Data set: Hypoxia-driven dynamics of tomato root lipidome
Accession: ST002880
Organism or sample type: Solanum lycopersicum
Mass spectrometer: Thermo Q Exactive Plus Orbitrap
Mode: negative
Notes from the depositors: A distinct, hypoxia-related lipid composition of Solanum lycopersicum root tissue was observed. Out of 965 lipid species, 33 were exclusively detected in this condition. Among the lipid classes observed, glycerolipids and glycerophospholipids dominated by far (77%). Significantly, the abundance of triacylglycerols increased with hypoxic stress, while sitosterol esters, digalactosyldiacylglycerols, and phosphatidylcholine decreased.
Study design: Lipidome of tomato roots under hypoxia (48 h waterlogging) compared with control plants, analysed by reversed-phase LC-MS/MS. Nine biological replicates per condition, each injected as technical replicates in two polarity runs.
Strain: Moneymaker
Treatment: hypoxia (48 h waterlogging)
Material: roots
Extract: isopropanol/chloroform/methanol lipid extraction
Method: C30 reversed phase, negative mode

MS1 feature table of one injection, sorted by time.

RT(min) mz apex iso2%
7.19 244.8485 5.7e4 -
7.24 100.9245 2.9e5 -
7.24 113.0228 1.2e5 -
7.24 115.9593 9.0e4 -
7.24 293.8697 5.7e4 -
7.25 130.9276 1.8e5 -
7.26 144.8668 6.2e4 -
7.28 100.9245 3.2e5 -
7.28 144.9792 7.1e4 -
7.33 113.0230 1.3e5 -
7.33 144.9779 7.8e4 -
7.35 214.9087 5.6e4 -
7.36 130.9277 2.5e5 -
7.36 112.9449 1.0e5 -
7.36 115.8785 9.6e4 -
7.36 746.4978 5.8e4 -
7.37 115.9233 8.2e4 -
7.40 112.9803 1.2e5 -
7.40 115.9151 8.7e4 -
7.42 115.8796 8.2e4 -
7.43 130.9277 2.2e5 -
7.43 117.9238 1.1e5 -
7.43 144.9795 7.0e4 -
7.44 610.4089 6.5e4 -
7.45 112.9459 1.1e5 -
7.45 158.9896 8.4e4 -
7.46 144.8666 7.4e4 -
7.46 158.9810 5.9e4 -
7.50 112.9803 1.1e5 -
7.51 144.9169 8.5e4 -
7.52 113.0228 1.3e5 -
7.52 115.9596 8.5e4 -
7.52 144.9785 7.2e4 -
7.54 117.9177 4.0e5 -
7.56 113.9875 4.0e5 -
7.56 605.4060 1.9e5 -
7.58 133.9223 4.6e5 -
7.58 115.9158 6.9e4 -
7.58 159.0390 5.4e4 -
7.59 113.0229 1.5e5 -
7.60 655.4429 8.5e4 -
7.62 100.9245 3.2e5 -
7.62 792.4820 2.4e5 13
7.62 112.9801 1.3e5 -
7.62 115.9152 8.6e4 -
7.62 144.9164 8.3e4 -
7.66 113.0238 1.0e5 -
7.68 112.9448 1.2e5 -
7.68 115.9158 6.3e4 -
7.68 117.9177 3.5e5 -
7.68 580.3620 3.1e5 6
7.68 114.9327 3.0e5 -
7.68 130.9277 2.1e5 -
7.68 113.0226 1.4e5 -
7.70 522.3563 3.1e5 5
7.70 112.9804 1.3e5 -
7.70 158.9675 6.3e4 -
7.71 449.3638 8.3e4 -
7.71 115.9230 7.2e4 -
7.72 158.9896 8.7e4 -
7.74 279.0722 2.2e5 -
7.74 128.0340 8.3e4 -
7.74 163.0238 7.5e4 -
7.74 134.0459 6.5e4 -
7.76 130.9277 2.1e5 -
7.76 112.9455 1.3e5 -
7.76 112.9804 1.1e5 -
7.76 115.8785 8.5e4 -
7.76 144.9169 7.5e4 -
7.76 144.8651 6.8e4 -
7.76 158.9093 5.9e4 -
7.77 114.9327 2.9e5 -
7.79 923.5056 6.1e4 24
7.79 144.9797 6.1e4 -
7.79 734.4770 5.6e4 -
7.80 100.9245 2.9e5 -
7.80 113.0238 1.2e5 -
7.80 832.5351 7.8e4 -
7.81 118.9250 4.3e5 -
7.81 117.9177 3.4e5 -
7.81 115.8795 7.1e4 -
7.84 113.0222 1.1e5 -
7.86 744.4824 8.1e4 -
7.86 842.5533 5.7e4 -
7.87 115.9148 6.6e4 -
7.88 840.5397 1.5e5 -
7.88 144.9165 6.6e4 -
7.89 113.0231 1.4e5 -
7.90 112.9800 1.3e5 -
7.91 144.9167 7.2e4 -
7.91 133.9223 4.5e5 -
7.91 117.9177 3.0e5 -
7.91 841.5429 8.3e4 -
7.92 327.2905 1.6e5 -
7.93 704.4297 1.6e5 -
7.96 112.9804 1.2e5 -
7.96 705.4331 5.7e4 -
7.97 112.9461 1.0e5 -
7.98 130.9277 1.9e5 -
7.98 729.1784 7.3e4 58
7.99 113.0233 1.4e5 -
8.00 274.8958 6.9e4 -
8.01 669.4586 1.4e5 15
8.01 113.0221 9.8e4 -
8.01 127.0388 5.8e4 -
8.02 115.8782 6.5e4 -
8.05 117.9177 3.3e5 -
8.06 100.9245 2.8e5 -
8.07 133.9223 4.5e5 -
8.07 130.9277 2.0e5 -
8.07 115.8793 8.4e4 -
8.08 112.9449 1.0e5 -
8.08 112.9809 8.6e4 -
8.10 399.3481 8.0e4 -
8.13 144.8666 8.5e4 -
8.14 112.9804 9.6e4 -
8.14 115.9150 9.4e4 -
8.14 542.1644 8.9e4 -
8.14 144.9164 8.5e4 -
8.14 116.8859 6.1e4 -
8.16 117.9177 4.0e5 -
8.16 256.9062 2.4e5 -
8.16 429.1895 1.8e5 -
8.16 100.9446 5.5e4 -
8.17 201.8584 1.6e5 -
8.17 280.8983 1.5e5 -
8.17 113.0227 1.4e5 -
8.17 115.9236 1.3e5 -
8.17 115.9592 1.2e5 -
8.17 144.9282 1.1e5 -
8.17 752.4874 1.0e5 -
8.17 334.8546 7.4e4 -
8.17 116.9314 6.9e4 -
8.18 259.9006 4.3e5 -
8.18 131.9144 3.2e5 -
8.18 260.8989 1.2e5 -
8.18 794.4978 6.7e4 -
8.18 156.8938 6.6e4 -
8.18 158.9113 6.1e4 -
8.18 116.9684 6.0e4 -
8.20 160.9344 2.9e5 -
8.20 342.8549 1.5e5 -
8.20 101.9227 1.2e5 -
8.20 144.9783 1.0e5 -
8.20 118.9314 7.9e4 -
8.20 159.8928 7.5e4 -
8.20 159.9380 5.9e4 -
8.20 335.8561 5.8e4 -
8.22 341.8573 1.1e5 -
8.24 101.9323 4.9e5 -
8.24 248.9602 3.0e5 -
8.24 224.8798 2.2e5 -
8.24 336.8556 1.1e5 62
8.24 112.9799 1.1e5 -
8.24 162.8923 9.9e4 -
8.24 333.8559 8.4e4 -
8.24 198.8637 8.3e4 -
8.24 160.8915 8.0e4 -
8.24 294.9503 6.8e4 -
8.25 114.9327 4.6e5 -
8.25 130.9277 3.6e5 -
8.25 134.9206 1.9e5 -
8.25 158.9672 1.2e5 -
8.25 271.0160 1.1e5 -
8.25 135.8936 1.1e5 -
8.25 188.9488 7.2e4 -
8.25 330.8570 6.3e4 -
8.25 412.1923 5.5e4 -
8.27 159.0386 1.1e5 -
8.28 221.8783 2.1e5 -
8.28 118.9351 1.5e5 -
8.28 102.9305 1.3e5 -
8.28 953.5482 8.8e4 21
8.29 219.8781 3.4e5 -
8.29 216.8791 3.0e5 -
8.29 136.8904 3.0e5 -
8.29 593.4060 2.0e5 -
8.29 190.8875 1.5e5 -
8.29 160.9900 6.8e4 -
8.29 192.8896 6.4e4 -
8.32 188.8870 9.8e4 -
8.34 100.9245 3.3e5 -
8.34 218.8774 2.0e5 -
8.34 112.9802 1.2e5 -
8.34 115.9405 5.9e4 -
8.35 220.8770 3.5e5 -
8.35 620.4250 1.8e5 -
8.35 115.9150 1.1e5 -
8.35 184.8889 1.1e5 -
8.37 117.9238 1.4e5 -
8.37 186.8872 6.6e4 -
8.38 148.9177 9.2e4 -
8.39 112.9456 1.1e5 -
8.39 144.9170 9.5e4 -
8.42 261.9142 9.2e4 -
8.42 189.8882 6.4e4 -
8.44 113.0234 1.3e5 -
8.45 158.9819 1.0e5 -
8.45 187.8880 9.4e4 -
8.47 624.4247 4.8e5 8
8.47 115.9604 7.8e4 -
8.47 115.9151 7.4e4 -
8.47 144.9796 6.1e4 -
8.53 619.4216 4.7e5 -
8.53 687.4092 6.5e4 -
8.54 148.9176 8.6e4 -
8.58 115.9159 6.7e4 -
8.60 117.9177 4.5e5 -
8.60 114.9327 3.3e5 -
8.60 100.9245 2.8e5 -
8.60 130.9277 2.4e5 -
8.60 837.4827 1.9e5 20
8.60 115.9153 9.3e4 -
8.60 144.9163 9.2e4 -
8.60 115.8790 9.1e4 -
8.60 144.8658 7.6e4 -
8.60 158.9675 7.2e4 -
8.60 158.9096 6.9e4 -
8.60 160.8915 6.6e4 -
8.62 853.4874 2.9e5 20
8.62 160.9344 1.4e5 -
8.64 117.9237 1.1e5 -
8.64 101.9227 7.9e4 -
8.65 115.9589 7.4e4 -
8.65 158.9815 6.7e4 -
8.66 144.9776 6.4e4 -
8.67 157.0495 5.9e4 -
8.68 112.9455 1.2e5 -
8.68 112.9799 1.1e5 -
8.68 594.3777 1.1e5 -
8.68 116.9237 5.9e4 -
8.70 115.9149 7.0e4 -
8.75 130.9277 1.8e5 -
8.76 903.4569 3.4e5 25
8.76 857.4669 3.1e5 -
8.76 113.0229 1.3e5 -
8.80 113.9875 4.0e5 -
8.82 133.9223 4.2e5 -
8.82 112.9799 1.3e5 -
8.82 112.9456 1.2e5 -
8.82 115.8794 8.3e4 -
8.82 115.9151 6.7e4 -
8.82 144.8657 5.6e4 -
8.83 199.8503 3.0e5 -
8.83 304.8985 1.0e5 -
8.83 144.9163 6.3e4 -
8.83 608.3936 5.7e4 -
8.84 115.9160 5.7e4 -
8.85 257.9084 1.3e5 -
8.85 158.9897 7.2e4 -
8.85 633.4372 5.7e4 -
8.86 303.8985 4.1e5 -
8.86 133.9223 3.8e5 -
8.86 100.9245 2.6e5 -
8.86 112.9802 1.3e5 -
8.86 115.9602 6.6e4 -
8.87 117.9177 3.1e5 -
8.87 130.9277 1.9e5 -
8.87 101.9400 1.1e5 -
8.87 816.5396 9.2e4 -
8.87 842.5554 8.1e4 -
8.87 200.8509 6.3e4 -
8.87 144.9793 5.8e4 -
8.88 113.9248 4.8e5 -
8.88 114.9327 2.5e5 -
8.88 417.8759 5.7e4 -
8.89 160.8915 5.6e4 -
8.93 112.9456 1.4e5 -
8.93 158.9896 7.8e4 -
8.94 113.0224 1.3e5 -
8.94 341.3061 9.6e4 -
8.94 112.9444 9.0e4 -
8.95 607.4218 1.5e5 10
9.00 100.9245 2.3e5 -
9.00 115.9236 6.6e4 -
9.00 115.9151 5.6e4 -
9.01 118.9255 1.5e5 -
9.02 121.0281 1.6e5 -
9.02 112.9801 1.6e5 -
9.03 113.9875 4.7e5 -
9.03 131.9144 2.1e5 -
9.03 158.9896 9.5e4 -
9.03 730.5029 6.4e4 -
9.03 158.9673 6.3e4 -
9.04 158.9811 6.0e4 -
9.04 115.9150 5.7e4 -
9.05 765.4716 8.3e4 -
9.06 112.9443 8.8e4 -
9.09 113.0233 1.9e5 -
9.11 113.0227 1.5e5 -
9.12 762.4718 6.9e4 -
9.13 133.9223 4.1e5 -
9.13 115.9235 5.8e4 -
9.13 149.9357 4.3e5 -
9.13 121.0281 1.7e5 -
9.14 112.9802 1.5e5 -
9.15 115.8780 5.4e4 -
9.16 113.9248 4.7e5 -
9.16 117.9177 3.0e5 -
9.16 112.9443 1.0e5 -
9.16 137.0232 6.8e4 -
9.16 115.9150 5.8e4 -
9.16 158.9679 5.8e4 -
9.17 127.0387 5.5e4 -
9.18 619.4216 2.5e5 -
9.18 113.0226 1.7e5 -
9.18 728.4873 9.2e4 -
9.18 158.9813 6.3e4 -
9.18 159.0391 5.9e4 -
9.21 796.5137 2.3e5 15
9.21 115.9236 5.4e4 -
9.22 620.4250 8.8e4 -
9.24 112.9805 1.3e5 -
9.24 112.9444 1.1e5 -
9.25 133.9223 3.0e5 -
9.27 955.5634 1.3e5 18
9.29 859.4826 5.7e4 19
9.31 112.9454 1.4e5 -
9.31 112.9874 1.2e5 -
9.32 112.9804 1.4e5 -
9.33 248.9601 1.1e5 -
9.34 803.1969 1.6e5 65
9.34 113.0229 1.5e5 -
9.34 112.9798 1.2e5 -
9.36 113.0220 7.8e4 -
9.39 633.4371 7.7e4 -
9.40 112.9802 1.2e5 -
9.41 149.9357 3.4e5 -
9.42 112.9459 1.3e5 -
9.42 113.9248 2.3e5 -
9.42 477.3946 1.7e5 7
9.43 638.4402 1.5e5 -
9.44 112.9891 9.7e4 -
9.48 146.9222 1.1e5 -
9.51 112.9450 1.1e5 -
9.53 839.4979 1.9e5 17
9.53 825.5382 1.2e5 -
9.53 708.4611 8.1e4 -
9.53 113.0233 1.1e5 -
9.53 829.4868 6.5e4 -
9.54 112.9802 1.2e5 -
9.56 817.4872 2.0e5 15
9.57 100.9244 1.5e5 -
9.57 109.0663 1.4e5 -
9.57 109.1778 7.5e4 -
9.57 728.5318 7.3e4 -
9.59 117.9176 1.9e5 -
9.60 112.9448 1.0e5 -
9.63 113.9248 3.4e5 -
9.64 112.9803 9.3e4 -
9.64 691.4339 8.9e4 -
9.64 117.0543 5.4e4 -
9.66 608.3933 8.2e4 -
9.68 162.8923 8.0e4 -
9.69 551.3911 1.9e5 -
9.69 334.8545 5.7e4 -
9.70 838.4331 1.2e5 22
9.71 133.9223 3.5e5 -
9.71 184.8889 7.5e4 -
9.71 117.9176 2.4e5 -
9.71 216.8790 2.3e5 -
9.71 259.9005 2.1e5 -
9.71 130.9276 1.5e5 -
9.71 256.9061 1.0e5 -
9.71 336.8555 9.0e4 53
9.71 201.8583 7.8e4 -
9.71 333.8558 6.6e4 -
9.71 115.9602 5.7e4 -
9.72 113.9248 4.6e5 -
9.72 222.8776 4.5e5 -
9.72 621.4371 4.3e5 10
9.72 200.8581 3.3e5 -
9.72 219.8780 2.9e5 66
9.72 220.8769 2.8e5 -
9.72 136.8903 2.1e5 -
9.72 146.9205 1.9e5 -
9.72 224.8797 1.8e5 -
9.72 218.8773 1.6e5 -
9.72 160.9172 1.4e5 -
9.72 190.8875 1.2e5 -
9.72 134.9205 1.1e5 -
9.72 146.9265 1.0e5 -
9.72 188.8868 8.1e4 -
9.72 135.8935 7.8e4 -
9.72 112.9443 7.1e4 -
9.72 160.8915 6.9e4 -
9.72 780.4819 5.8e4 -
9.72 128.0339 5.8e4 -
9.72 115.9235 5.7e4 -
9.72 330.8569 5.6e4 -
9.72 905.4719 5.6e4 23
9.73 187.8879 8.1e4 -
9.75 791.4950 3.1e5 15
9.75 806.4966 6.8e4 -
9.77 770.4977 1.4e5 -
9.77 112.9451 1.3e5 -
9.80 817.4866 1.1e5 15
9.80 158.9897 9.4e4 -
9.83 149.9357 3.7e5 -
9.83 810.5290 1.1e5 15
